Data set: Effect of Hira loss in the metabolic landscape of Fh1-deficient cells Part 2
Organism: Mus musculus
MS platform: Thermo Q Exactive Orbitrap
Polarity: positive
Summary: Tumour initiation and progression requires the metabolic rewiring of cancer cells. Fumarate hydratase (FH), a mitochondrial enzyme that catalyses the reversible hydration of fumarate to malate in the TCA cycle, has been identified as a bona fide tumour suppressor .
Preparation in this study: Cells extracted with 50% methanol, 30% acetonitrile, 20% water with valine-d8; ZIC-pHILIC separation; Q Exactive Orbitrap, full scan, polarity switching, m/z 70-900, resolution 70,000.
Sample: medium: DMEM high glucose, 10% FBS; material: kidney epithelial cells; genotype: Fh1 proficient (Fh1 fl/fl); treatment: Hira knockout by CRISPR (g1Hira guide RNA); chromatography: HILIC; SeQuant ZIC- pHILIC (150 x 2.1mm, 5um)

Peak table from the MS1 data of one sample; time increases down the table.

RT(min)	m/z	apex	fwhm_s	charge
2.91	308.091	1.1e5	39	-
2.93	212.065	1.0e5	10	-
2.95	134.027	1.2e6	5	-
2.95	90.055	1.1e5	6	-
2.97	220.132	1.8e5	13	-
2.97	128.071	1.6e5	41	-
2.97	390.223	1.6e5	9	-
2.97	220.153	1.2e5	8	-
2.99	453.188	8.3e5	13	-
2.99	279.154	3.7e5	8	-
2.99	323.181	3.2e5	11	-
2.99	221.115	3.1e5	8	-
2.99	405.200	1.9e5	43	-
2.99	480.232	1.2e5	9	-
2.99	475.169	1.0e5	9	-
3.01	461.210	6.4e5	8	1
3.01	184.097	5.1e5	11	-
3.01	258.074	2.2e5	10	-
3.01	105.074	2.0e5	57	-
3.01	191.048	1.3e5	11	-
3.01	88.022	1.3e5	8	-
3.01	212.081	1.3e5	19	-
3.01	253.180	1.2e5	22	-
3.01	369.152	9.9e4	38	-
3.04	175.108	1.3e5	18	-
3.04	264.082	1.1e5	10	-
3.06	98.984	5.8e5	27	-
3.06	454.191	1.6e5	13	-
3.06	255.145	1.2e5	10	-
3.08	90.055	2.1e5	15	-
3.08	610.183	1.2e5	17	-
3.12	268.104	8.3e5	13	1
3.12	182.056	1.4e5	11	-
3.12	128.953	1.0e5	22	-
3.14	132.066	4.0e5	14	-
3.14	251.077	3.6e5	9	-
3.14	137.046	2.8e5	10	-
3.14	257.113	1.1e5	13	-
3.16	162.076	3.3e5	30	-
3.16	164.092	1.8e5	13	-
3.16	339.621	1.6e5	24	-
3.16	162.112	1.3e5	13	-
3.16	425.214	1.3e5	34	-
3.16	275.258	1.1e5	46	-
3.18	315.158	5.2e5	42	1
3.18	281.295	2.8e5	34	-
3.18	176.092	1.9e5	14	-
3.18	486.281	1.5e5	37	-
3.18	234.134	1.2e5	27	-
3.18	87.044	1.0e5	33	-
3.21	207.113	1.1e6	11	-
3.21	146.081	6.1e5	15	-
3.21	86.060	5.1e5	49	-
3.21	112.051	3.7e5	10	-
3.21	165.076	3.1e5	10	-
3.21	182.102	2.3e5	10	-
3.21	138.066	2.3e5	29	-
3.23	173.128	1.1e6	19	1
3.23	258.108	2.7e5	10	-
3.23	409.175	2.6e5	10	-
3.23	180.077	1.4e5	11	-
3.27	210.142	6.0e5	14	-
3.27	215.139	4.6e5	13	1
3.27	137.059	3.9e5	11	-
3.27	126.066	1.5e5	16	-
3.27	197.128	1.3e5	18	-
3.27	136.067	1.1e5	11	-
3.29	211.131	4.2e5	11	-
3.29	210.219	1.8e5	13	-
3.29	427.154	1.2e5	22	-
3.29	96.044	1.2e5	10	-
3.31	347.149	7.5e5	10	-
3.31	192.123	2.2e5	13	-
3.31	177.054	1.6e5	49	-
3.31	314.107	1.3e5	10	-
3.31	129.066	1.1e5	37	-
3.31	212.033	1.1e5	23	-
3.33	106.086	7.9e5	10	-
3.33	236.130	2.1e5	10	-
3.33	246.145	1.3e5	22	-
3.35	537.165	1.5e5	22	-
3.38	210.170	1.2e5	18	-
3.38	114.060	1.1e5	11	-
3.40	114.055	8.3e5	9	-
3.40	138.055	1.2e5	15	-
3.42	132.065	3.1e5	15	-
3.42	114.078	1.6e5	8	-
3.44	440.067	2.0e5	8	-
3.44	146.118	1.8e5	15	-
3.46	241.154	9.6e5	149	1
3.46	115.063	8.8e5	10	-
3.46	136.048	6.1e5	13	-
3.46	352.198	3.3e5	13	-
3.46	115.086	1.8e5	11	-
3.46	496.276	1.6e5	9	-
3.46	177.069	1.3e5	11	-
3.48	442.064	1.4e5	9	-
3.50	158.117	5.1e5	13	-
3.50	307.143	3.1e5	13	-
3.50	229.155	3.1e5	14	-
3.50	114.032	1.8e5	8	-
3.50	347.136	1.5e5	10	-
3.50	86.071	1.4e5	10	-
3.52	166.072	7.8e5	16	-
3.52	550.709	1.1e5	9	-
3.52	247.227	1.1e5	54	-
3.54	300.289	7.3e5	30	1
3.54	302.305	3.3e5	29	-
3.54	189.073	1.8e5	9	-
3.54	427.154	1.5e5	10	-
3.54	174.112	1.2e5	19	-
3.56	118.065	9.1e5	5	-
3.56	214.099	5.7e5	180	-
3.56	137.046	2.9e5	13	-
3.56	447.160	1.9e5	9	-
3.56	424.186	1.6e5	35	-
3.56	706.537	1.1e5	9	-
3.56	220.182	1.1e5	5	-
3.56	252.048	1.0e5	28	-
3.59	758.568	6.1e5	19	-
3.59	788.612	2.2e5	11	-
3.59	549.299	1.7e5	16	-
3.59	394.352	1.2e5	19	-
3.59	283.175	1.2e5	8	-
3.59	202.180	1.1e5	6	-
3.61	166.062	4.6e5	15	-
3.61	237.087	4.5e5	11	-
3.61	120.094	3.6e5	11	-
3.61	730.537	2.8e5	20	1
3.61	120.066	2.7e5	8	-
3.61	275.103	2.6e5	25	-
3.61	461.139	2.4e5	11	-
3.61	478.255	2.2e5	16	-
3.61	259.069	1.7e5	8	-
3.61	734.563	1.7e5	5	-
3.61	212.009	1.5e5	6	-
3.61	166.127	1.3e5	9	-
3.63	166.108	8.3e5	10	-
3.63	91.054	4.6e5	8	-
3.63	492.087	4.6e5	16	1
3.63	120.093	3.8e5	10	-
3.63	294.154	3.6e5	11	-
3.63	120.116	3.2e5	15	-
3.63	119.073	2.4e5	8	-
3.63	209.069	2.1e5	21	-
3.63	746.604	2.0e5	14	-
3.63	212.127	1.9e5	35	-
3.63	556.362	1.7e5	11	-
3.65	175.108	2.4e5	9	-
3.65	512.249	2.4e5	19	-
3.65	354.036	2.2e5	9	-
3.65	306.181	1.8e5	10	-
3.65	79.053	1.7e5	10	-
3.67	377.174	9.7e5	16	1
3.67	210.050	8.0e5	14	1
3.67	548.297	6.5e5	16	-
3.67	121.078	5.3e5	10	1
3.67	421.138	4.1e5	15	-
3.67	733.556	3.8e5	19	-
3.67	105.070	2.6e5	9	-
3.67	787.602	2.3e5	11	-
3.67	353.147	2.1e5	5	-
3.67	703.573	1.9e5	24	-
3.69	188.068	5.3e5	10	-
3.69	494.084	4.6e5	16	-
3.69	212.105	4.1e5	71	-
3.69	121.065	4.1e5	9	-
3.69	261.121	3.9e5	28	-
3.69	77.038	3.3e5	11	-
3.69	186.076	3.3e5	19	-
3.69	148.076	3.0e5	10	-
3.69	759.571	2.8e5	24	-
3.69	331.165	2.3e5	10	-
3.69	241.079	2.3e5	6	-
3.69	161.107	2.3e5	10	-
3.69	93.070	2.2e5	6	-
3.69	111.055	2.1e5	104	-
3.69	212.179	1.7e5	21	-
3.69	254.994	1.7e5	10	-
3.69	172.075	1.5e5	13	-
3.71	120.077	1.2e6	11	-
3.71	193.095	1.1e6	18	-
3.71	166.029	8.5e5	15	-
3.71	212.087	5.1e5	49	-
3.71	446.168	4.6e5	24	-
3.71	120.045	3.9e5	11	-
3.71	102.046	3.2e5	11	-
3.71	227.139	2.4e5	33	-
3.71	142.086	2.1e5	62	-
3.71	784.582	1.9e5	15	-
3.71	226.082	1.9e5	9	-
3.71	228.269	1.8e5	9	-
3.71	332.170	1.6e5	11	-
3.71	421.200	1.5e5	11	-
3.73	405.221	4.0e5	18	-
3.73	166.104	4.0e5	8	-
3.73	166.113	3.3e5	10	-
3.73	568.311	2.9e5	18	-
3.73	505.221	2.3e5	18	-
3.73	422.184	1.9e5	25	-
3.73	120.070	1.7e5	9	-
3.73	782.567	1.6e5	19	-
3.73	253.264	1.5e5	28	-
3.73	166.047	1.3e5	9	-
3.75	265.139	8.8e5	16	1
3.75	339.621	4.7e5	21	2
3.75	212.106	4.2e5	63	-
3.75	608.384	1.5e5	45	-
3.75	470.238	1.2e5	16	-
3.75	184.073	1.2e5	4	-
3.75	121.087	1.1e5	4	-
3.75	425.178	1.1e5	16	-
3.75	179.128	1.1e5	25	-
3.77	281.140	3.6e5	10	-
3.77	280.144	1.2e5	5	-
3.77	201.087	1.1e5	21	-
3.80	216.066	2.5e5	18	-
3.80	174.992	2.3e5	96	-
3.80	392.287	1.4e5	33	-
3.80	103.131	1.4e5	24	-
3.80	180.102	1.2e5	20	-
3.80	139.098	1.1e5	13	-
3.80	756.551	1.1e5	15	-
3.82	656.252	4.2e5	13	-
3.82	137.081	2.4e5	9	-
3.82	427.154	1.3e5	11	-
3.82	298.166	1.2e5	9	-
3.82	704.521	1.1e5	25	-
3.82	212.077	1.1e5	24	-
3.82	762.590	9.8e4	21	-
3.82	385.101	9.7e4	9	-
3.84	86.096	5.8e5	9	-
3.84	178.107	2.0e5	15	-
3.84	298.114	1.0e5	14	-
3.84	168.069	9.8e4	32	-
3.86	118.086	5.9e5	9	-
3.86	330.060	1.1e5	14	-
3.88	191.085	1.0e6	13	1
3.88	315.158	4.3e5	23	-
3.88	550.708	1.3e5	23	-
3.88	253.129	1.1e5	17	-
3.90	190.050	1.1e5	16	-
3.92	404.236	1.9e5	32	-
3.92	125.107	1.0e5	16	-
3.94	262.165	3.0e5	18	-
3.94	486.281	1.2e5	18	-
3.94	246.124	1.1e5	14	-
3.94	401.195	1.1e5	15	-
3.96	342.202	2.8e5	18	-
3.98	159.028	1.7e5	18	-
4.01	144.102	5.9e5	15	-
4.01	319.054	2.3e5	15	-
4.01	268.140	1.6e5	13	-
4.01	215.023	1.4e5	43	-
4.01	353.207	9.7e4	23	-
4.03	88.076	5.9e5	6	-
4.03	212.109	1.3e5	11	-
4.03	115.095	1.2e5	20	-
4.05	194.102	2.4e5	13	-
4.05	102.055	1.5e5	16	-
4.05	138.066	1.4e5	25	-
4.05	212.010	1.3e5	20	-
4.07	228.098	6.3e5	19	1
4.07	347.170	2.4e5	30	-
4.07	530.142	1.9e5	24	-
4.07	295.150	1.1e5	11	-
4.07	152.071	1.1e5	18	-
4.09	167.163	2.0e5	14	-
4.09	439.185	1.8e5	14	-
4.09	89.071	1.4e5	34	-
4.11	88.076	9.0e5	18	-
4.11	159.113	6.6e5	15	-
4.11	161.092	2.5e5	23	-
4.11	76.076	1.9e5	14	-
4.11	191.111	1.7e5	24	-
4.11	455.188	1.5e5	7	-
4.11	201.123	1.4e5	28	-
4.11	610.183	1.4e5	25	-
4.11	122.096	1.3e5	26	-
4.11	117.102	1.2e5	10	-
4.11	226.128	1.1e5	9	-
4.11	110.060	1.0e5	9	-
4.13	84.081	1.7e5	21	-
4.13	179.048	1.5e5	16	-
4.13	188.111	1.2e5	23	-
4.15	154.086	1.4e5	43	-
4.17	133.100	5.6e5	5	1
4.17	191.103	1.6e5	26	-
4.17	172.133	1.2e5	30	-
4.20	79.021	1.2e6	192	-
4.20	132.085	6.5e5	10	-
4.20	132.116	5.4e5	15	-
4.20	730.538	2.0e5	6	-
4.20	410.184	1.3e5	8	-
4.20	86.088	1.1e5	18	-
4.22	132.118	6.2e5	15	-
4.22	132.143	5.9e5	19	-
4.22	129.102	4.6e5	14	-
4.22	132.093	3.6e5	13	-
4.22	462.096	1.6e5	15	-
4.22	87.044	1.3e5	8	-
4.22	142.948	1.3e5	14	-
4.24	385.101	3.8e5	23	-
4.24	174.014	3.0e5	19	-
4.24	198.087	2.1e5	23	-
4.24	126.091	1.7e5	25	-
4.24	210.113	1.4e5	13	-
4.26	146.081	2.7e5	19	-
4.26	257.053	2.0e5	11	-
4.26	202.071	1.7e5	18	-
4.26	424.186	1.6e5	13	-
4.26	87.093	1.3e5	10	-
4.28	452.167	2.3e5	15	-
4.28	350.192	2.1e5	19	-
4.28	106.086	1.5e5	23	-
4.30	133.099	1.0e6	14	-
4.30	187.108	9.5e5	33	-
4.30	206.127	1.9e5	10	-
4.30	261.144	1.7e5	15	-
4.30	239.149	1.6e5	55	-
4.30	184.061	1.4e5	20	-
4.30	158.118	1.4e5	16	-
4.30	229.126	1.4e5	13	-
4.32	515.315	2.6e5	49	-
4.32	84.044	2.3e5	19	-
4.32	303.056	2.2e5	16	-
4.32	200.237	1.8e5	26	-
4.32	132.126	1.7e5	13	-
4.32	325.038	1.3e5	14	-
4.32	172.110	1.1e5	29	-
4.34	318.300	2.7e5	29	-
4.34	132.082	2.1e5	15	-
4.34	264.124	1.1e5	15	-
4.34	212.012	1.1e5	13	-
4.36	132.144	5.7e5	16	-
4.36	118.081	2.3e5	4	-
4.36	596.188	1.1e5	19	-
4.38	209.092	5.9e5	15	-
4.38	116.071	4.2e5	14	-
4.38	145.049	3.3e5	14	-
4.38	316.284	1.6e5	25	-
4.38	734.564	1.3e5	13	-
4.38	479.268	9.7e4	36	-
4.40	171.076	6.7e5	35	-
4.40	221.138	2.0e5	24	-
4.40	191.111	1.5e5	18	-
4.40	192.066	1.5e5	16	-
4.40	247.227	1.4e5	26	-
4.42	228.123	6.1e5	59	-
4.42	216.098	1.7e5	11	-
4.42	212.109	1.7e5	9	-
4.42	384.221	1.1e5	23	-
4.42	130.159	1.0e5	11	-
4.45	144.065	1.2e5	19	-
4.45	275.258	1.2e5	21	-
4.45	220.182	9.7e4	21	-
4.47	88.076	5.7e5	9	-
4.47	141.066	3.3e5	21	-
4.47	216.066	2.5e5	24	-
4.47	436.254	1.9e5	33	-
4.47	246.133	1.2e5	19	-
4.47	427.154	1.1e5	6	-
4.47	415.133	1.0e5	10	-
4.47	224.128	1.0e5	8	-
4.47	210.079	9.8e4	24	-
4.49	98.984	5.6e5	10	-
4.49	217.118	4.2e5	24	1
4.49	212.087	3.8e5	10	-
4.49	342.202	1.7e5	11	-
4.49	253.179	1.5e5	6	-
4.49	371.218	1.4e5	29	-
4.49	300.120	1.2e5	14	-
4.49	187.096	1.2e5	5	-
4.49	462.145	1.1e5	6	-
4.49	186.112	1.1e5	15	-
4.49	208.169	9.8e4	11	-
4.51	118.052	3.3e5	8	-
4.51	118.073	2.6e5	13	-
4.51	305.159	1.2e5	49	-
4.51	89.060	1.2e5	18	-
4.51	185.129	1.2e5	49	-
4.51	193.159	1.1e5	11	-
4.51	522.378	1.1e5	10	-
4.53	118.075	2.9e5	13	-
4.53	118.094	1.6e5	16	-
4.53	210.170	1.2e5	15	-
4.55	130.086	1.1e6	19	1
4.55	514.312	6.7e5	49	-
4.55	88.076	6.1e5	11	-
4.55	81.045	3.8e5	73	-
4.55	537.165	1.3e5	10	-
4.57	458.102	5.1e5	48	1
4.57	112.051	2.1e5	10	-
4.57	212.072	1.8e5	14	-
4.57	422.156	1.5e5	16	-
4.57	172.097	1.4e5	19	-
4.59	172.060	7.1e5	24	-
4.59	119.083	5.1e5	16	-
4.59	132.109	4.9e5	21	-
4.59	129.066	2.2e5	15	-
